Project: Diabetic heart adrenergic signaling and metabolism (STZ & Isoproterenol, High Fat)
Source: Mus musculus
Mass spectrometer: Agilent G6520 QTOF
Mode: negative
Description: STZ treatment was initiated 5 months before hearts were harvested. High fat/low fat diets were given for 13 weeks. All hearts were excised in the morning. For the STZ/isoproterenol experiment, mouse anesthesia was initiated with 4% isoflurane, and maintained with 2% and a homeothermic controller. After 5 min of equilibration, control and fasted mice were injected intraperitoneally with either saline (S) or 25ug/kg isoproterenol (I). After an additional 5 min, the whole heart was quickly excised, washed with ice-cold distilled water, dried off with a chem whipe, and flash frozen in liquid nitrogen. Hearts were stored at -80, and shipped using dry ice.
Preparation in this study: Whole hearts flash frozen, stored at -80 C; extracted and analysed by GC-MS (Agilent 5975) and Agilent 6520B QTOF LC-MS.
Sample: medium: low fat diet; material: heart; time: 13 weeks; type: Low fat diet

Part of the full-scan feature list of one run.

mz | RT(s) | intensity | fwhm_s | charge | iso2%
637.184 | 141 | 1.5e3 | 15 | - | -
1009.970 | 141 | 1.3e3 | 22 | - | -
516.280 | 142 | 2.8e3 | 10 | - | -
534.291 | 142 | 2.3e3 | 11 | - | -
146.072 | 142 | 1.3e3 | 5 | - | -
217.106 | 142 | 1.3e3 | 4 | - | -
1024.536 | 143 | 3.4e3 | 4 | - | -
1048.541 | 143 | 3.4e3 | 4 | - | -
1016.561 | 143 | 3.3e3 | 5 | 1 | -
511.199 | 143 | 3.1e3 | 8 | - | -
242.068 | 143 | 2.8e3 | 8 | - | -
331.250 | 143 | 2.8e3 | 6 | - | -
1062.543 | 143 | 2.8e3 | 4 | - | -
1038.548 | 143 | 2.4e3 | 4 | - | -
662.295 | 143 | 1.9e3 | 7 | - | -
271.086 | 143 | 1.8e3 | 7 | - | -
289.042 | 143 | 1.5e3 | 6 | - | -
465.105 | 143 | 1.4e3 | 7 | - | -
305.233 | 143 | 1.3e3 | 7 | - | -
727.510 | 143 | 1.2e3 | 10 | - | -
606.543 | 143 | 1.2e3 | 10 | - | -
307.246 | 143 | 1.0e3 | 8 | - | -
1018.576 | 144 | 3.6e3 | 7 | 1 | -
59.009 | 144 | 3.5e3 | 81 | - | -
564.330 | 144 | 3.1e3 | 4 | - | -
836.511 | 144 | 3.0e3 | 8 | 1 | -
992.560 | 144 | 2.7e3 | 5 | 1 | -
1014.546 | 144 | 2.4e3 | 6 | 1 | -
543.301 | 144 | 2.2e3 | 6 | - | -
579.528 | 144 | 2.1e3 | 8 | - | -
446.175 | 144 | 2.0e3 | 6 | - | -
472.195 | 144 | 1.7e3 | 6 | - | -
512.230 | 144 | 1.6e3 | 5 | - | -
642.318 | 144 | 1.6e3 | 9 | - | -
968.560 | 144 | 1.5e3 | 6 | 1 | -
253.203 | 144 | 1.1e3 | 9 | - | -
227.188 | 144 | 1.0e3 | 21 | - | -
471.209 | 144 | 9.2e2 | 7 | - | -
620.326 | 144 | 8.5e2 | 5 | - | -
850.545 | 144 | 8.3e2 | 5 | - | -
952.532 | 145 | 3.7e3 | 7 | 1 | -
224.056 | 145 | 3.7e3 | 8 | - | -
980.561 | 145 | 3.4e3 | 5 | 1 | -
954.548 | 145 | 3.1e3 | 7 | 1 | -
957.566 | 145 | 2.5e3 | 7 | - | -
942.550 | 145 | 2.4e3 | 7 | 1 | -
544.298 | 145 | 2.4e3 | 11 | - | -
124.992 | 145 | 2.4e3 | 8 | - | -
966.546 | 145 | 1.8e3 | 7 | - | -
614.303 | 145 | 1.5e3 | 7 | - | -
751.522 | 145 | 1.3e3 | 6 | - | -
503.273 | 145 | 1.2e3 | 8 | - | -
743.510 | 145 | 1.0e3 | 8 | - | -
571.315 | 145 | 9.9e2 | 8 | - | -
914.547 | 145 | 9.0e2 | 8 | - | -
678.328 | 145 | 9.0e2 | 5 | - | -
805.542 | 145 | 8.8e2 | 5 | - | -
570.322 | 146 | 3.8e3 | 9 | - | -
526.291 | 146 | 3.2e3 | 7 | - | -
478.278 | 146 | 2.9e3 | 9 | - | -
407.201 | 146 | 2.4e3 | 7 | - | -
972.593 | 146 | 2.1e3 | 7 | 1 | -
423.232 | 146 | 2.1e3 | 7 | - | -
970.579 | 146 | 1.8e3 | 8 | 1 | -
451.259 | 146 | 1.8e3 | 7 | - | -
636.334 | 146 | 1.7e3 | 5 | - | -
452.258 | 146 | 1.3e3 | 6 | - | -
863.533 | 146 | 1.3e3 | 8 | 1 | -
778.546 | 146 | 1.3e3 | 6 | - | -
1047.605 | 146 | 1.3e3 | 8 | - | -
492.287 | 147 | 3.8e3 | 8 | - | -
918.551 | 147 | 3.4e3 | 7 | 1 | -
944.563 | 147 | 2.7e3 | 8 | 1 | -
125.024 | 147 | 1.5e3 | 9 | - | -
517.237 | 147 | 1.4e3 | 6 | - | -
984.579 | 147 | 7.8e2 | 4 | - | -
902.525 | 147 | 7.5e2 | 7 | - | -
974.603 | 148 | 2.9e3 | 7 | 1 | -
356.088 | 148 | 1.5e3 | 9 | - | -
296.066 | 148 | 1.4e3 | 8 | - | -
78.953 | 148 | 1.1e3 | 7 | - | -
332.044 | 148 | 1.0e3 | 9 | - | -
634.356 | 149 | 2.0e3 | 7 | - | -
546.285 | 149 | 9.6e2 | 4 | - | -
618.311 | 150 | 3.7e3 | 9 | - | -
277.046 | 150 | 3.6e3 | 31 | - | -
431.198 | 150 | 2.8e3 | 7 | 1 | -
495.205 | 150 | 2.7e3 | 6 | - | -
467.175 | 150 | 2.3e3 | 8 | - | -
521.218 | 150 | 1.4e3 | 7 | - | -
794.925 | 150 | 9.8e2 | 13 | - | -
473.239 | 150 | 8.2e2 | 7 | - | -
493.191 | 151 | 2.0e3 | 12 | - | -
844.914 | 151 | 9.1e2 | 13 | - | -
744.923 | 151 | 7.5e2 | 4 | - | -
834.492 | 152 | 1.0e3 | 12 | - | -
894.911 | 152 | 9.3e2 | 12 | - | -
580.938 | 152 | 8.4e2 | 4 | - | -
480.948 | 152 | 8.3e2 | 10 | - | -
116.953 | 153 | 1.1e3 | 20 | - | -
833.479 | 153 | 9.4e2 | 16 | - | -
581.929 | 153 | 7.9e2 | 8 | - | -
263.032 | 154 | 1.6e3 | 8 | - | -
443.108 | 154 | 1.4e3 | 10 | 1 | -
265.025 | 154 | 9.3e2 | 8 | - | -
248.959 | 155 | 1.2e3 | 38 | - | -
258.906 | 155 | 1.0e3 | 12 | - | -
850.477 | 155 | 1.0e3 | 16 | - | -
566.305 | 155 | 1.0e3 | 8 | - | -
636.205 | 155 | 7.9e2 | 7 | - | -
660.232 | 155 | 7.6e2 | 8 | - | -
498.909 | 156 | 1.1e3 | 6 | - | -
743.505 | 156 | 8.2e2 | 9 | - | -
581.938 | 156 | 7.4e2 | 12 | - | -
191.061 | 157 | 1.8e3 | 21 | - | -
825.479 | 157 | 1.3e3 | 15 | - | -
136.882 | 157 | 1.1e3 | 22 | - | -
579.303 | 158 | 1.1e3 | 7 | - | -
519.090 | 158 | 8.2e2 | 17 | - | -
685.576 | 158 | 8.0e2 | 14 | - | -
852.481 | 158 | 7.7e2 | 6 | - | -
112.042 | 159 | 2.1e3 | 24 | - | -
154.937 | 159 | 1.7e3 | 24 | - | -
826.460 | 159 | 1.5e3 | 12 | - | -
834.479 | 159 | 1.3e3 | 15 | 1 | -
265.029 | 159 | 9.6e2 | 13 | - | -
247.029 | 159 | 9.2e2 | 9 | - | -
553.281 | 159 | 9.1e2 | 12 | - | -
630.324 | 159 | 8.0e2 | 12 | - | -
842.447 | 159 | 7.4e2 | 9 | - | -
683.560 | 160 | 1.0e3 | 19 | - | -
255.074 | 160 | 9.7e2 | 17 | - | -
810.464 | 160 | 8.2e2 | 14 | - | -
515.267 | 160 | 7.5e2 | 4 | - | -
788.497 | 160 | 7.4e2 | 14 | - | -
538.272 | 161 | 2.4e3 | 11 | 1 | -
824.479 | 161 | 2.3e3 | 16 | - | -
820.547 | 161 | 9.2e2 | 15 | 1 | -
796.515 | 161 | 8.0e2 | 41 | - | -
514.271 | 162 | 3.0e3 | 11 | 1 | -
172.946 | 162 | 2.2e3 | 24 | - | -
800.521 | 162 | 9.2e2 | 21 | - | -
411.093 | 162 | 8.1e2 | 20 | - | -
303.000 | 162 | 7.5e2 | 9 | - | -
848.551 | 163 | 1.4e3 | 8 | - | -
322.978 | 163 | 1.1e3 | 14 | - | -
301.003 | 163 | 1.0e3 | 12 | - | -
827.461 | 163 | 8.7e2 | 16 | - | -
637.184 | 163 | 8.7e2 | 14 | - | -
307.072 | 163 | 8.7e2 | 26 | - | -
433.213 | 163 | 7.4e2 | 8 | - | -
852.473 | 163 | 7.4e2 | 11 | - | -
832.475 | 164 | 1.7e3 | 14 | - | -
826.469 | 164 | 1.4e3 | 8 | - | -
828.472 | 164 | 7.6e2 | 17 | - | -
492.285 | 165 | 1.2e3 | 11 | - | -
862.485 | 165 | 9.8e2 | 10 | - | -
304.045 | 165 | 8.1e2 | 14 | - | -
640.168 | 166 | 2.5e3 | 7 | 1 | 73
401.082 | 166 | 1.8e3 | 17 | - | -
794.512 | 166 | 9.7e2 | 12 | - | -
837.501 | 166 | 9.4e2 | 21 | - | -
870.490 | 166 | 8.0e2 | 14 | - | -
854.480 | 166 | 7.6e2 | 18 | - | -
656.145 | 166 | 7.6e2 | 7 | - | -
600.196 | 167 | 2.8e3 | 17 | 1 | -
599.205 | 167 | 2.6e3 | 66 | - | -
110.017 | 167 | 2.0e3 | 27 | - | -
1091.563 | 167 | 1.2e3 | 13 | 1 | -
117.028 | 167 | 1.0e3 | 24 | - | -
407.138 | 167 | 9.3e2 | 25 | - | -
598.186 | 168 | 3.5e3 | 14 | - | -
302.050 | 168 | 2.3e3 | 33 | - | -
552.285 | 168 | 2.1e3 | 12 | - | -
548.250 | 168 | 2.0e3 | 14 | - | -
1043.567 | 168 | 8.3e2 | 8 | 1 | -
444.110 | 168 | 7.8e2 | 11 | - | -
578.527 | 168 | 7.7e2 | 38 | - | -
1019.570 | 169 | 1.7e3 | 14 | 1 | 38
1129.463 | 169 | 1.1e3 | 8 | 1 | 95
287.141 | 169 | 8.6e2 | 11 | - | -
624.208 | 169 | 8.0e2 | 15 | - | -
1045.582 | 169 | 7.8e2 | 16 | 1 | -
578.227 | 170 | 3.0e3 | 10 | - | -
578.308 | 170 | 1.5e3 | 8 | - | -
886.515 | 170 | 1.0e3 | 26 | 1 | -
776.303 | 170 | 8.0e2 | 13 | - | -
1087.478 | 171 | 1.8e3 | 12 | 1 | 64
309.205 | 171 | 1.1e3 | 9 | - | -
89.018 | 171 | 1.0e3 | 38 | - | -
576.194 | 172 | 9.0e2 | 10 | - | -
624.199 | 172 | 7.7e2 | 13 | - | -
646.580 | 172 | 7.6e2 | 16 | - | -
214.036 | 173 | 3.6e3 | 15 | - | -
606.255 | 173 | 3.5e3 | 9 | 1 | -
1047.519 | 173 | 3.4e3 | 9 | - | -
391.266 | 173 | 1.4e3 | 45 | - | -
608.271 | 173 | 1.0e3 | 8 | - | -
1063.480 | 173 | 7.5e2 | 9 | - | -
140.005 | 174 | 2.1e3 | 9 | - | -
